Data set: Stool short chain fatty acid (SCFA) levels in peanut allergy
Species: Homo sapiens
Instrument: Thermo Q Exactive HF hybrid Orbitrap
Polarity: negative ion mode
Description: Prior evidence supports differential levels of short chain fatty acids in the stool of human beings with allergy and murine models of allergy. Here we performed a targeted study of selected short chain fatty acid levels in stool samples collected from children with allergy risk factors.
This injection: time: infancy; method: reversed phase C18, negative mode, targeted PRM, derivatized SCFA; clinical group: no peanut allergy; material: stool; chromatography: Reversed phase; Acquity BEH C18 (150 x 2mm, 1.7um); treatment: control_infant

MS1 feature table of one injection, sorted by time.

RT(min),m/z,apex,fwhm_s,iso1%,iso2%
7.99,391.8975,5.0e3,2,-,-
7.99,193.9263,5.8e3,17,-,-
7.99,453.9272,5.5e3,4,-,-
7.99,158.0144,5.3e3,6,-,-
8.00,252.9036,2.6e4,70,-,-
8.00,163.8967,2.5e4,55,-,-
8.00,229.1318,1.5e4,1,-,-
8.00,320.8913,1.2e4,50,-,-
8.00,193.9318,6.1e3,44,-,-
8.00,350.0131,5.4e3,12,-,-
8.00,239.1289,5.0e3,10,-,-
8.01,248.0679,1.2e4,3,-,-
8.01,413.8898,1.1e4,65,-,-
8.01,388.8918,9.8e3,8,-,-
8.01,160.9347,9.0e3,4,-,-
8.01,246.0522,5.7e3,2,-,-
8.01,239.1229,5.2e3,11,-,-
8.01,363.0953,3.0e4,3,19,-
8.01,189.9207,1.1e4,28,-,-
8.01,489.8717,6.6e3,36,-,-
8.02,190.9468,1.3e4,33,-,-
8.02,174.9258,8.6e3,5,-,-
8.02,420.9074,1.3e4,63,-,-
8.03,346.1050,3.5e4,3,-,-
8.03,338.0732,1.2e4,2,-,-
8.04,396.8916,3.1e4,5,-,-
8.04,246.8866,3.3e4,32,-,-
8.04,395.9091,2.0e4,42,-,-
8.04,364.1347,1.1e4,2,-,-
8.05,225.5717,2.4e4,5,-,-
8.05,199.9359,1.8e4,4,-,-
8.06,301.1236,2.9e4,4,-,-
8.06,349.9725,2.4e4,6,-,-
8.06,150.9820,1.7e4,3,-,-
8.06,205.0112,1.7e4,3,-,-
8.07,260.0777,3.1e4,2,-,-
8.07,323.0845,3.0e4,4,-,-
8.07,436.0223,2.9e4,4,-,-
8.07,152.0456,2.9e4,3,-,-
8.07,361.0827,2.9e4,5,-,-
8.07,332.0272,2.6e4,4,-,-
8.07,304.1435,2.5e4,4,-,-
8.07,282.9366,2.4e4,10,-,-
8.07,368.0349,2.4e4,4,-,-
8.07,317.0038,2.3e4,5,-,-
8.07,264.9348,2.1e4,31,-,-
8.07,322.8871,1.9e4,73,-,-
8.07,371.0385,1.8e4,4,-,-
8.08,160.9753,2.6e4,6,-,-
8.08,427.9887,2.5e4,4,-,-
8.08,325.9935,2.4e4,13,-,-
8.08,323.0014,2.2e4,6,-,-
8.09,448.2036,3.3e4,3,-,-
8.09,209.1120,2.9e4,4,-,-
8.09,325.0040,3.4e4,5,-,-
8.09,232.9349,3.1e4,21,-,-
8.09,174.9969,2.6e4,7,-,-
8.09,370.8869,1.9e4,4,-,-
8.09,444.1280,1.8e4,2,-,-
8.10,320.1366,2.7e4,2,-,-
8.10,201.1128,1.8e4,2,-,-
8.10,165.0186,1.7e4,2,-,-
8.10,260.0778,2.3e4,1,-,-
8.11,215.0096,3.5e4,1,-,-
8.11,314.8744,1.5e4,4,-,-
8.11,280.0941,2.9e4,3,-,-
8.11,294.0558,2.3e4,3,-,-
8.11,248.0678,1.7e4,2,-,-
8.11,226.9178,1.6e4,4,-,-
8.12,436.8778,1.5e4,4,-,-
8.12,308.1256,1.2e4,2,-,-
8.12,200.9977,1.1e4,4,-,-
8.12,163.9406,1.1e4,2,-,-
8.12,292.9091,1.0e4,2,-,-
8.12,388.8919,9.7e3,3,-,-
8.12,275.9063,7.3e3,2,-,-
8.12,201.9321,6.5e3,2,-,-
8.12,163.8966,2.7e4,2,-,-
8.12,208.9331,2.5e4,13,-,-
8.12,256.9554,2.2e4,4,-,-
8.12,261.8512,1.6e4,4,-,-
8.12,301.9185,1.5e4,4,-,-
8.12,293.8851,1.4e4,2,-,-
8.12,187.9413,1.3e4,4,-,-
8.12,401.9261,1.3e4,4,-,-
8.12,257.9192,1.1e4,2,-,-
8.12,185.0814,1.1e4,4,-,-
8.12,325.9065,1.0e4,2,-,-
8.12,316.8878,6.5e3,2,-,-
8.12,367.9070,5.2e3,2,-,-
8.13,302.8995,2.4e4,5,-,-
8.13,361.8727,2.2e4,5,-,-
8.13,215.8684,1.9e4,3,-,-
8.13,244.9854,1.6e4,4,-,-
8.13,176.8167,1.6e4,3,-,-
8.13,264.9347,1.6e4,2,-,-
8.13,482.1577,1.1e4,2,-,-
8.13,180.9229,1.1e4,2,-,-
8.13,165.8937,9.3e3,2,-,-
8.13,277.8771,8.4e3,2,-,-
8.13,351.9012,6.7e3,1,-,-
8.13,159.8931,6.2e3,2,-,-
8.13,174.0014,5.9e3,1,-,-
8.13,190.9468,1.4e4,4,-,-
8.13,399.9204,1.4e4,3,-,-
8.13,197.9398,1.2e4,4,-,-
8.13,189.9206,1.0e4,3,-,-
8.13,228.9023,9.4e3,2,-,-
8.13,277.9146,9.4e3,1,-,-
8.13,160.9347,8.4e3,3,-,-
8.13,235.9919,8.2e3,1,-,-
8.13,224.9217,6.9e3,2,-,-
8.14,233.9467,1.3e4,3,-,-
8.14,240.9109,1.3e4,3,-,-
8.14,294.9854,1.2e4,2,-,-
8.14,248.9189,1.2e4,3,-,-
8.14,173.0813,1.1e4,3,-,-
8.14,413.8899,1.1e4,3,-,-
8.14,362.9415,8.1e3,2,-,-
8.14,363.8700,7.0e3,1,-,-
8.14,320.9041,6.8e3,1,-,-
8.14,317.0564,2.4e4,4,-,-
8.14,228.1254,1.7e4,3,-,-
8.14,168.0295,1.7e4,5,-,-
8.14,305.9179,1.4e4,3,-,-
8.14,307.8910,1.3e4,3,-,-
8.14,296.8905,1.1e4,2,-,-
8.14,279.9551,1.1e4,2,-,-
8.14,288.9368,1.0e4,2,-,-
8.14,221.9033,9.1e3,2,-,-
8.14,429.8602,8.8e3,2,-,-
8.14,297.1533,8.7e3,2,-,-
8.14,292.1285,8.5e3,2,-,-
8.14,273.9187,7.7e3,2,-,-
8.14,265.9107,6.9e3,2,-,-
8.14,405.8769,6.2e3,2,-,-
8.14,164.0458,5.4e3,1,-,-
8.15,265.1093,2.4e4,2,-,-
8.15,420.8418,1.9e4,5,-,-
8.15,247.9237,1.8e4,3,-,-
8.15,332.9224,1.4e4,3,-,-
8.15,182.9880,1.2e4,4,-,-
8.15,181.9170,9.9e3,3,-,-
8.15,297.9010,2.1e4,4,-,-
8.15,330.8996,1.4e4,3,-,-
8.15,291.8839,2.0e4,4,-,-
8.15,396.8916,1.8e4,6,-,-
8.15,292.0345,1.5e4,2,-,-
8.16,252.9163,2.9e4,6,-,-
8.16,174.9143,2.8e4,25,-,-
8.16,349.9726,2.4e4,3,-,-
8.16,212.0199,1.7e4,2,-,-
8.16,180.9295,1.2e4,4,-,-
8.16,312.1730,3.2e4,3,-,-
8.16,394.8913,3.0e4,8,-,-
8.16,178.8147,1.9e4,5,-,-
8.16,188.9327,1.8e4,4,-,-
8.17,427.8589,2.6e4,6,-,-
8.17,366.0356,2.4e4,2,-,-
8.17,264.0784,3.3e4,2,-,-
8.17,301.1236,3.1e4,4,-,-
8.17,254.9171,2.7e4,3,-,-
8.17,289.1004,2.5e4,6,-,-
8.17,323.0845,2.4e4,4,-,-
8.17,308.9166,2.3e4,6,-,-
8.18,355.0656,3.0e4,3,-,-
8.18,317.0039,2.2e4,3,-,-
8.18,361.9984,2.1e4,2,-,-
8.18,248.9002,2.1e4,3,-,-
8.18,379.9222,3.0e4,5,-,-
8.18,436.0222,2.8e4,2,-,-
8.18,325.0324,2.7e4,5,-,-
8.18,244.9476,2.5e4,2,-,-
8.18,174.9959,2.5e4,7,-,-
8.18,294.9535,2.3e4,3,-,-
8.18,368.0348,2.3e4,2,-,-
8.18,309.1400,2.2e4,3,-,-
8.18,329.1550,2.0e4,3,-,-
8.18,363.1394,1.9e4,3,-,-
8.19,187.0971,2.7e4,47,-,-
8.19,332.0271,2.6e4,3,-,-
8.19,174.9975,2.1e4,7,-,-
8.19,209.1119,2.0e4,6,-,-
8.19,442.8946,1.9e4,68,-,-
8.19,334.9118,1.7e4,6,-,-
8.20,182.9768,2.6e4,9,-,-
8.20,170.9847,1.8e4,6,-,-
8.21,264.9346,3.2e4,4,-,-
8.21,259.0624,3.1e4,3,-,-
8.21,159.9785,2.2e4,4,-,-
8.21,356.9827,2.1e4,5,-,-
8.21,228.1881,2.6e4,2,-,-
8.21,178.8148,1.9e4,21,-,-
8.22,160.9753,2.8e4,3,-,-
8.22,179.0820,2.0e4,2,-,-
8.22,154.9953,1.9e4,2,-,-
8.22,312.9357,1.5e4,2,-,-
8.23,320.0561,2.5e4,2,-,-
8.23,304.0129,1.9e4,2,-,-
8.23,319.9872,2.6e4,4,-,-
8.23,346.9538,1.6e4,2,-,-
8.23,180.9290,1.3e4,8,-,-
8.24,310.1604,3.2e4,2,-,-
8.24,215.0096,1.9e4,2,-,-
8.24,200.9329,1.3e4,4,-,-
8.24,235.9896,1.2e4,3,-,-
8.24,375.8784,2.7e4,61,-,-
8.24,291.8840,2.4e4,36,-,-
8.24,271.9213,2.2e4,60,-,-
8.24,302.0149,2.0e4,2,-,-
8.24,219.1313,2.0e4,2,-,-
8.24,427.8590,2.0e4,60,-,-
8.24,321.9851,1.9e4,3,-,-
8.24,154.9179,1.6e4,3,-,-
8.24,248.9000,1.4e4,24,-,-
8.24,367.9069,1.3e4,2,-,-
8.25,282.9366,2.3e4,7,-,-
8.25,395.9090,1.8e4,61,-,-
8.25,176.8166,1.8e4,3,-,-
8.25,244.9854,1.7e4,12,-,-
8.25,277.8770,1.1e4,9,-,-
8.25,447.9101,1.1e4,1,-,-
8.25,157.0498,9.9e3,5,-,-
8.25,469.9137,9.8e3,6,-,-
8.25,308.9166,2.0e4,60,-,-
8.25,199.9359,1.3e4,13,-,-
8.25,332.9224,1.3e4,4,-,-
8.25,292.9092,1.3e4,7,-,-
8.25,403.8789,1.2e4,27,-,-
8.25,212.0198,7.3e3,39,-,-
8.26,282.9499,1.3e4,13,-,-
8.26,411.8941,1.0e4,24,-,-
8.26,191.9313,7.4e3,9,-,-
8.26,321.1922,6.4e3,12,-,-
8.26,272.9545,6.0e3,7,-,-
8.26,298.8876,5.0e3,2,-,-
8.26,277.9145,1.3e4,46,-,-
8.26,294.9855,1.1e4,10,-,-
8.26,316.8749,7.3e3,22,-,-
8.26,190.8879,6.6e3,26,-,-
8.26,323.9007,5.8e3,44,-,-
8.26,250.8876,1.0e4,59,-,-
8.26,458.8624,8.8e3,6,-,-
8.26,417.9257,8.6e3,40,-,-
8.26,232.9980,7.4e3,28,-,-
8.26,271.9247,6.7e3,57,-,-
8.26,468.8974,5.2e3,8,-,-
8.27,226.9179,2.1e4,55,-,-
8.27,366.9312,8.5e3,25,-,-
8.27,489.8717,6.2e3,25,-,-
8.27,328.8949,5.4e3,6,-,-
8.27,259.9095,1.6e4,60,-,-
8.27,222.8858,5.6e3,23,-,-
8.27,173.1177,5.4e3,2,-,-
8.28,302.8995,2.2e4,61,-,-
8.28,399.9203,1.4e4,27,-,-
8.28,445.1120,7.5e3,3,-,-
8.28,174.9975,1.8e4,1,-,-
8.28,235.9920,1.0e4,2,-,-
8.28,199.8990,8.4e3,3,-,-
8.28,301.9346,6.4e3,25,-,-
8.28,188.9071,6.0e3,3,-,-
8.28,187.9339,5.7e3,8,-,-
8.28,447.1278,5.3e3,2,-,-
8.29,240.9109,1.5e4,45,-,-
8.29,162.0189,1.1e4,22,-,-
8.29,280.9384,5.9e3,4,-,-
8.29,213.0150,5.3e3,4,-,-
8.29,255.0698,8.1e3,6,-,-
8.30,228.1604,2.5e4,4,-,-
8.30,265.8902,1.3e4,58,-,-
8.30,171.0194,7.1e3,6,-,-
8.30,249.9049,6.7e3,5,-,-
8.30,283.9472,6.6e3,34,-,-
8.30,160.8920,5.8e3,55,-,-
8.30,198.9221,5.6e3,8,-,-
8.30,420.8418,2.0e4,60,-,-
8.30,249.9193,6.4e3,8,-,-
8.30,481.8773,5.3e3,2,-,-
8.31,325.0946,3.5e4,3,15,-
8.31,299.0267,2.3e4,3,-,-
8.31,247.9238,1.9e4,59,-,-
8.31,363.0431,8.4e3,3,-,-
8.31,456.8622,7.8e3,16,-,-
8.31,393.0824,7.0e3,2,-,-
8.31,192.9706,5.9e3,13,-,-
8.31,274.9606,5.9e3,23,-,-
8.31,386.8628,5.5e3,4,-,-
8.31,207.9758,5.2e3,7,-,-
8.31,388.8742,8.4e3,33,-,-
8.31,333.8950,5.6e3,4,-,-
8.31,194.0567,2.1e4,63,-,-
8.32,310.1604,2.1e4,3,18,-
8.32,344.1450,1.6e4,3,-,-
8.32,253.9552,2.0e4,60,-,-
8.32,168.0295,1.4e4,14,-,-
8.32,356.8311,8.2e3,14,-,-
8.32,207.9184,8.1e3,7,-,-
8.32,444.8917,6.4e3,11,-,-
8.32,377.8443,5.6e3,10,-,-
8.32,194.9663,5.5e3,5,-,-
8.32,287.9130,5.3e3,7,-,-
8.33,320.8866,1.5e4,38,-,-
8.33,248.0678,1.2e4,3,-,-
8.33,404.0324,1.2e4,3,-,-
8.33,244.9397,8.6e3,23,-,-
8.33,269.9064,6.4e3,19,-,-
8.33,263.8896,5.7e3,5,-,-
8.33,280.0942,3.0e4,4,-,-
8.33,375.1291,2.9e4,3,18,-
8.33,421.1349,8.4e3,3,-,-
8.33,388.1349,8.4e3,3,-,-
8.33,226.9274,6.4e3,56,-,-
8.33,166.0139,6.1e3,21,-,-
8.33,342.1292,5.8e3,2,-,-
8.33,177.9516,5.1e3,5,-,-
8.34,339.1142,1.4e4,3,-,-
8.34,242.8755,8.8e3,7,-,-
8.34,308.1389,8.3e3,3,-,-
8.34,406.0301,7.4e3,3,-,-
8.34,443.1169,6.5e3,2,-,-
8.34,336.8563,5.9e3,10,-,-
8.34,475.8605,5.6e3,1,-,-
8.34,188.9071,5.0e3,12,-,-
8.34,230.8870,9.4e3,26,-,-
8.34,360.9748,7.9e3,20,-,-
8.35,351.9012,6.5e3,19,-,-
8.35,247.9626,5.4e3,10,-,-
8.35,375.0866,1.4e4,3,-,-
8.35,255.9510,1.3e4,57,-,-
8.35,377.0842,6.1e3,2,-,-
8.35,355.8556,5.7e3,10,-,-
8.35,295.8821,5.1e3,10,-,-
8.36,437.8488,1.3e4,26,-,-
8.36,453.1035,1.0e4,2,-,-
8.36,176.8835,5.4e3,10,-,-
8.36,411.8553,5.0e3,3,-,-
8.36,174.9962,2.1e4,8,-,-
8.36,266.9241,1.7e4,47,-,-
8.36,327.9743,1.4e4,60,-,-
8.36,235.9898,1.2e4,8,-,-
8.36,181.0156,1.1e4,8,-,-
8.36,239.1289,5.3e3,3,-,-
8.36,214.9484,5.2e3,6,-,-
8.36,237.9077,5.1e3,8,-,-
8.37,205.0115,7.2e3,24,-,-
8.37,168.9196,6.0e3,50,-,-
8.37,229.0717,5.6e3,15,-,-
8.37,162.9817,5.0e3,8,-,-
8.38,361.8727,2.0e4,60,-,-
8.38,293.1260,1.2e4,2,-,-
8.38,280.9385,6.9e3,6,-,-
8.38,352.8726,6.6e3,15,-,-
8.38,323.9386,5.0e3,7,-,-
8.38,215.0096,2.1e4,2,-,-
8.38,401.1472,1.6e4,3,-,-
8.38,355.1417,8.4e3,3,-,-
8.38,199.8990,7.9e3,8,-,-
8.38,225.0474,5.6e3,7,-,-
8.39,365.1470,2.8e4,5,15,-
8.39,452.1732,8.0e3,2,-,-
8.39,317.1953,5.8e3,2,-,-
8.39,494.1205,1.1e4,2,-,-
8.40,384.1857,2.6e4,3,17,-
8.40,246.9653,1.2e4,60,-,-
8.40,413.0890,1.1e4,3,-,-
8.40,185.0813,1.1e4,19,-,-
8.40,415.0868,8.7e3,3,-,-
8.40,430.1910,8.4e3,3,-,-
8.41,235.8619,1.2e4,6,-,-
8.41,229.8742,1.0e4,24,-,-
8.41,314.1857,9.5e3,2,-,-
8.41,378.1875,9.2e3,3,-,-
8.41,263.8896,5.4e3,8,-,-
8.41,259.1554,5.3e3,4,-,-
8.41,385.9765,1.4e4,4,-,-
8.41,252.9968,1.3e4,58,-,-
8.41,166.9259,7.2e3,5,-,-
8.42,351.1683,6.2e3,5,-,-
8.42,338.0999,1.1e4,4,-,-
8.42,197.9227,8.8e3,58,-,-
8.42,430.8617,6.9e3,58,-,-
8.42,434.8731,5.4e3,2,-,-
8.42,174.9138,2.0e4,3,-,-
8.43,225.9155,6.7e3,57,-,-
8.43,485.1046,2.6e4,3,22,-
8.44,453.0939,1.9e4,3,-,-
8.44,455.0910,5.8e3,2,-,-
8.44,334.8810,5.6e3,11,-,-
8.44,418.1142,5.5e3,2,-,-
8.44,173.9440,5.2e3,17,-,-
8.44,174.9970,2.0e4,1,-,-
8.44,480.1129,1.7e4,3,-,-
8.44,453.1399,1.3e4,3,-,-
8.44,448.1482,1.2e4,2,-,-
8.44,235.9916,1.1e4,2,-,-
8.44,421.1292,8.1e3,2,-,-
8.44,451.1671,6.0e3,3,-,-
8.44,164.8964,5.0e3,3,-,-
8.45,290.8738,7.5e3,15,-,-
